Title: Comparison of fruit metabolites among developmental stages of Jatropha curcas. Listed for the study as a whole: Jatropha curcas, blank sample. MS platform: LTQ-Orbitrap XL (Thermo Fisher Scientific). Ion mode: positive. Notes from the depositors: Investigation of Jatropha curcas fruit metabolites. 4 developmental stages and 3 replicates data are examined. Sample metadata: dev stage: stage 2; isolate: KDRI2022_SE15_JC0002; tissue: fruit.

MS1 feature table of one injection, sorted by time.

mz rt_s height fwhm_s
185.069 320 1.2e5 7
245.932 320 8.7e4 7
196.868 322 6.0e5 7
388.720 322 4.9e5 7
298.802 322 4.7e5 5
370.748 322 3.2e5 7
350.764 322 2.8e5 7
280.830 322 2.5e5 9
454.709 322 1.8e5 7
432.727 322 1.1e5 7
216.838 322 1.0e5 7
382.763 324 5.8e5 9
472.681 324 4.7e5 5
638.606 324 3.3e5 7
722.568 324 3.0e5 7
364.791 324 2.4e5 7
724.565 324 2.3e5 7
640.604 324 2.0e5 7
806.529 324 1.9e5 7
448.753 324 1.7e5 9
429.240 324 1.5e5 27
201.089 324 1.5e5 13
808.527 324 1.5e5 7
1141.659 324 1.2e5 13
468.703 324 1.1e5 7
287.162 324 9.4e4 15
293.188 324 8.3e4 23
829.393 324 7.6e4 12
366.790 324 6.8e4 7
632.650 326 6.1e5 7
716.611 326 5.1e5 7
466.725 326 4.4e5 9
550.686 326 4.0e5 7
634.648 326 3.7e5 7
718.609 326 3.6e5 7
800.573 326 3.5e5 7
802.571 326 3.1e5 5
106.951 326 2.7e5 9
321.219 326 2.6e5 23
886.532 326 2.2e5 7
532.714 326 1.6e5 7
616.676 326 1.3e5 7
209.105 326 1.1e5 22
784.599 326 1.1e5 5
647.237 326 9.5e4 16
164.074 326 8.6e4 15
335.199 326 7.9e4 15
884.535 327 2.4e5 7
970.494 327 1.8e5 7
756.615 327 1.5e5 11
755.616 327 1.1e5 11
192.910 327 8.0e4 10
874.568 327 7.0e4 5
274.874 329 6.2e5 11
358.835 329 4.4e5 11
190.912 329 4.3e5 11
442.796 329 3.8e5 11
526.758 329 3.5e5 11
610.719 329 2.6e5 9
694.681 329 2.1e5 9
778.642 329 2.1e5 9
528.756 329 1.8e5 8
862.604 329 1.7e5 9
946.566 329 1.5e5 9
696.679 329 1.4e5 9
360.833 329 1.4e5 11
276.872 329 1.3e5 11
864.602 329 1.3e5 9
612.717 329 1.3e5 9
444.795 329 1.3e5 9
948.564 329 1.2e5 9
780.641 329 1.2e5 13
913.571 329 1.1e5 6
787.629 329 1.1e5 8
830.609 329 9.6e4 6
829.610 329 9.6e4 6
745.648 329 9.1e4 8
206.881 329 8.9e4 8
871.590 329 8.5e4 8
208.890 329 8.4e4 11
744.649 329 7.5e4 8
746.647 329 7.4e4 6
955.552 329 6.8e4 8
702.668 329 6.7e4 8
336.949 330 4.9e5 9
458.866 330 2.9e5 9
542.828 330 2.6e5 9
374.905 330 2.3e5 8
626.789 330 2.1e5 8
710.751 330 1.7e5 8
420.910 330 1.5e5 8
794.712 330 1.4e5 8
410.986 330 1.4e5 6
1130.463 330 1.3e5 8
878.674 330 1.2e5 8
786.630 330 9.6e4 8
796.710 330 9.4e4 8
753.683 330 9.1e4 6
712.749 330 8.9e4 8
206.890 330 8.3e4 13
